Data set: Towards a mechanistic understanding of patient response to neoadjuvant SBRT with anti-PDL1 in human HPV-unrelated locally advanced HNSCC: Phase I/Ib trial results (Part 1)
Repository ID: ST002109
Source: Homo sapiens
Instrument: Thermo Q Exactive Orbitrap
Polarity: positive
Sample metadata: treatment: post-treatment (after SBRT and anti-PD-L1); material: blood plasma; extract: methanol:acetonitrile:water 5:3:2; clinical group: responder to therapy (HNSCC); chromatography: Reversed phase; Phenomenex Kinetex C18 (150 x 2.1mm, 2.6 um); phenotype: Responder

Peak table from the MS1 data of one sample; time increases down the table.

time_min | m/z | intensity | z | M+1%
1.71 | 273.065 | 2.7e5 | - | -
1.71 | 233.055 | 2.1e5 | - | -
1.71 | 318.959 | 2.0e5 | - | -
1.71 | 375.878 | 1.8e5 | - | -
1.71 | 674.833 | 1.4e5 | 1 | 24
1.71 | 647.160 | 1.1e5 | - | -
1.71 | 538.147 | 8.7e4 | - | -
1.71 | 673.847 | 7.5e4 | - | -
1.71 | 702.750 | 3.5e4 | - | -
1.72 | 491.451 | 3.2e5 | - | -
1.72 | 431.105 | 2.9e5 | - | -
1.72 | 101.060 | 2.4e5 | - | -
1.72 | 287.061 | 1.6e5 | - | -
1.72 | 388.405 | 7.3e4 | - | -
1.72 | 368.394 | 6.7e4 | - | -
1.72 | 95.061 | 6.2e4 | - | -
1.72 | 307.111 | 2.8e5 | - | -
1.72 | 111.044 | 2.6e5 | - | -
1.72 | 253.128 | 1.4e5 | - | -
1.72 | 209.092 | 1.3e5 | - | -
1.72 | 175.086 | 9.3e4 | - | -
1.72 | 144.982 | 4.9e4 | - | -
1.73 | 223.117 | 3.6e5 | - | -
1.73 | 389.111 | 3.1e5 | - | -
1.73 | 209.138 | 3.1e5 | - | -
1.73 | 219.123 | 2.0e5 | - | -
1.73 | 214.089 | 1.9e5 | - | -
1.73 | 195.993 | 1.1e5 | - | -
1.73 | 143.070 | 1.1e5 | - | -
1.73 | 70.066 | 3.7e5 | - | -
1.73 | 99.045 | 3.2e5 | - | -
1.73 | 215.081 | 2.4e5 | - | -
1.73 | 190.032 | 2.4e5 | - | -
1.73 | 125.986 | 2.3e5 | - | -
1.73 | 137.042 | 2.0e5 | - | -
1.73 | 304.175 | 1.9e5 | - | -
1.73 | 137.987 | 1.4e5 | - | -
1.73 | 158.118 | 1.3e5 | - | -
1.73 | 161.042 | 1.3e5 | - | -
1.73 | 120.081 | 1.1e5 | - | -
